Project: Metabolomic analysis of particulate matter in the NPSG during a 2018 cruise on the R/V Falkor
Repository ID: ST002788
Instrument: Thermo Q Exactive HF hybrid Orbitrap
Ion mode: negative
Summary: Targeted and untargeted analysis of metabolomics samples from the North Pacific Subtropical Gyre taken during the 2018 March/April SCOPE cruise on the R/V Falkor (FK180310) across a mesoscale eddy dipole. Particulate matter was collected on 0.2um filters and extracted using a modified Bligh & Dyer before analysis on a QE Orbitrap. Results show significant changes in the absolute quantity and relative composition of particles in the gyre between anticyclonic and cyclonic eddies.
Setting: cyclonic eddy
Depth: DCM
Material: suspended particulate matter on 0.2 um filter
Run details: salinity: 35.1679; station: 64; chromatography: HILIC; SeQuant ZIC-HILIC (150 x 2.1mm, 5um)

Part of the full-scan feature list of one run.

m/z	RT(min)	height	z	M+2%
138.030	18.42	1.6e5	-	-
94.913	18.42	1.6e5	-	-
108.039	18.42	1.5e5	-	-
98.035	18.42	1.4e5	-	-
188.057	18.42	1.4e5	-	-
133.059	18.42	1.4e5	-	-
151.061	18.42	1.3e5	-	-
135.067	18.42	1.2e5	-	-
110.024	18.42	1.2e5	-	-
176.046	18.42	1.2e5	-	-
113.060	18.44	1.1e5	-	-
87.019	18.44	1.0e5	-	-
142.040	18.45	1.1e5	-	-
199.062	18.47	1.2e5	-	-
166.054	18.48	1.0e5	-	-
164.939	18.48	8.7e4	-	-
346.872	18.50	1.3e5	-	-
115.014	18.51	9.0e4	-	-
183.067	18.51	9.0e4	-	-
289.130	18.53	1.4e5	-	-
128.034	18.53	1.1e5	-	-
100.003	18.55	1.3e5	-	-
149.962	18.55	1.0e5	-	-
157.051	18.56	6.6e5	-	-
171.067	18.56	6.0e5	-	-
133.051	18.56	5.9e5	-	-
118.040	18.56	5.3e5	-	-
65.997	18.56	5.2e5	-	-
175.062	18.56	5.1e5	-	-
95.024	18.56	4.8e5	-	-
159.067	18.56	4.7e5	-	-
108.019	18.56	4.7e5	-	-
150.066	18.56	4.7e5	-	-
121.040	18.56	4.3e5	-	-
93.008	18.56	4.0e5	-	-
162.067	18.56	4.0e5	-	-
144.056	18.56	3.7e5	-	-
149.046	18.56	3.7e5	-	-
189.078	18.56	3.6e5	-	-
187.062	18.56	3.6e5	-	-
147.067	18.56	3.5e5	-	-
90.009	18.56	3.5e5	-	-
198.078	18.56	3.4e5	-	-
160.051	18.56	3.3e5	-	-
186.078	18.56	3.2e5	-	-
146.035	18.56	3.0e5	-	-
116.024	18.56	3.0e5	-	-
202.073	18.56	3.0e5	-	-
177.077	18.56	2.8e5	-	-
152.046	18.56	2.8e5	-	-
161.046	18.56	2.8e5	-	-
190.073	18.56	2.5e5	-	-
166.061	18.56	2.5e5	-	-
172.062	18.56	2.4e5	-	-
146.071	18.56	2.4e5	-	-
173.082	18.56	2.2e5	-	-
123.019	18.56	2.0e5	-	-
179.057	18.56	1.8e5	-	-
96.056	18.56	1.8e5	-	-
135.030	18.56	1.6e5	-	-
156.056	18.56	1.4e5	-	-
158.035	18.56	1.4e5	-	-
119.060	18.56	1.3e5	-	-
200.094	18.56	1.3e5	-	-
158.046	18.56	1.0e5	-	-
177.041	18.56	9.6e4	-	-
216.089	18.58	1.9e5	-	-
201.077	18.58	1.8e5	-	-
227.362	18.58	1.7e5	-	-
150.959	18.58	1.1e5	-	-
256.947	18.62	1.5e5	-	-
60.967	18.64	6.6e5	-	-
115.075	18.65	3.7e5	-	-
178.062	18.67	1.4e5	-	-
116.933	18.67	1.1e5	-	-
61.027	18.73	2.6e5	-	-
60.957	18.73	2.3e5	-	-
125.899	18.73	1.3e5	-	-
147.030	18.73	9.0e4	-	-
226.054	18.73	7.4e4	-	-
122.967	18.74	4.7e5	-	-
171.067	18.74	4.5e5	-	-
166.957	18.74	2.8e5	-	-
89.013	18.74	1.8e5	-	-
60.980	18.74	1.5e5	-	-
203.093	18.74	1.3e5	-	-
183.067	18.74	1.0e5	-	-
118.040	18.76	6.5e5	-	-
159.067	18.76	4.8e5	-	-
66.009	18.76	4.8e5	-	-
189.078	18.76	4.1e5	-	-
125.035	18.76	4.0e5	-	-
166.062	18.76	2.9e5	-	-
135.055	18.76	2.2e5	-	-
164.046	18.76	2.0e5	-	-
184.062	18.76	1.7e5	-	-
120.019	18.76	1.6e5	-	-
228.089	18.76	1.5e5	-	-
100.039	18.76	1.5e5	-	-
108.056	18.76	1.4e5	-	-
138.030	18.76	1.4e5	-	-
188.057	18.76	1.3e5	-	-
60.016	18.76	1.2e5	-	-
158.035	18.76	9.0e4	-	-
100.003	18.76	7.6e4	-	-
134.960	18.78	1.3e5	-	-
61.005	18.78	1.2e5	-	-
97.065	18.78	1.0e5	-	-
89.023	18.79	1.9e5	-	-
210.078	18.79	1.1e5	-	-
61.017	18.81	6.4e5	-	-
60.967	18.81	6.3e5	-	-
94.963	18.81	1.3e5	-	-
246.930	18.82	1.0e5	-	-
171.138	18.82	1.0e5	-	-
155.070	18.84	1.2e5	-	-
98.035	18.84	8.5e4	-	-
114.985	18.85	1.0e5	-	-
61.002	18.87	3.8e5	-	-
348.870	18.87	1.1e5	-	-
60.870	18.90	5.6e5	-	-
119.024	18.91	2.1e5	-	-
94.029	18.91	1.8e5	-	-
200.057	18.91	1.1e5	-	-
165.077	18.91	1.0e5	-	-
198.956	18.91	9.6e4	-	-
227.365	18.93	2.0e5	-	-
265.910	18.93	1.0e5	-	-
61.036	18.94	2.3e5	-	-
72.008	18.94	1.7e5	-	-
108.039	18.94	1.4e5	-	-
219.088	18.94	8.6e4	-	-
61.027	18.96	2.1e5	-	-
339.905	18.96	1.8e5	-	-
67.029	18.96	1.6e5	-	-
157.051	18.97	6.1e5	-	-
107.024	18.97	5.4e5	-	-
175.062	18.97	5.0e5	-	-
95.024	18.97	4.9e5	-	-
121.040	18.97	4.6e5	-	-
110.035	18.97	4.5e5	-	-
124.051	18.97	4.4e5	-	-
108.019	18.97	4.4e5	-	-
90.009	18.97	4.0e5	-	-
93.008	18.97	3.4e5	-	-
135.055	18.97	2.4e5	-	-
140.046	18.97	1.8e5	-	-
134.071	18.97	1.8e5	-	-
117.018	18.97	1.8e5	-	-
127.050	18.97	1.6e5	-	-
133.059	18.97	1.6e5	-	-
158.046	18.97	1.3e5	-	-
110.024	18.97	1.3e5	-	-
200.094	18.97	8.3e4	-	-
158.008	18.99	1.1e5	-	-
280.906	19.00	1.5e5	-	-
113.060	19.00	9.0e4	-	-
61.009	19.02	1.5e5	-	-
60.967	19.04	6.0e5	-	-
222.915	19.05	5.8e5	-	-
84.990	19.05	1.7e5	-	-
346.873	19.05	1.3e5	-	-
272.924	19.05	1.3e5	-	-
174.974	19.05	1.1e5	-	-
85.028	19.07	1.5e5	-	-
227.362	19.07	1.5e5	-	-
284.268	19.07	1.2e5	-	-
214.933	19.07	1.1e5	-	-
72.008	19.08	1.3e5	-	-
259.119	19.08	1.1e5	-	-
60.957	19.10	2.0e5	-	-
188.954	19.10	1.4e5	-	-
112.984	19.10	9.2e4	-	-
213.149	19.11	9.4e4	-	-
61.027	19.13	2.5e5	-	-
171.138	19.13	1.2e5	-	-
69.008	19.14	2.2e5	-	-
101.023	19.14	2.2e5	-	-
158.007	19.14	1.4e5	-	-
178.062	19.14	1.3e5	-	-
191.057	19.14	1.2e5	-	-
150.030	19.14	1.0e5	-	-
184.007	19.16	1.2e5	-	-
128.034	19.16	1.1e5	-	-
100.003	19.17	1.0e5	-	-
94.913	19.19	1.5e5	-	-
129.018	19.19	1.3e5	-	-
102.988	19.20	3.3e5	-	-
215.093	19.20	1.4e5	-	-
277.130	19.20	1.1e5	-	-
222.915	19.20	1.1e5	-	-
184.062	19.20	8.0e4	-	-
61.004	19.22	1.8e5	-	-
120.019	19.25	9.9e4	-	-
110.024	19.25	9.6e4	-	-
119.060	19.25	9.2e4	-	-
147.029	19.25	8.3e4	-	-
203.057	19.25	8.1e4	-	-
60.870	19.28	5.5e5	-	-
265.910	19.28	1.3e5	-	-
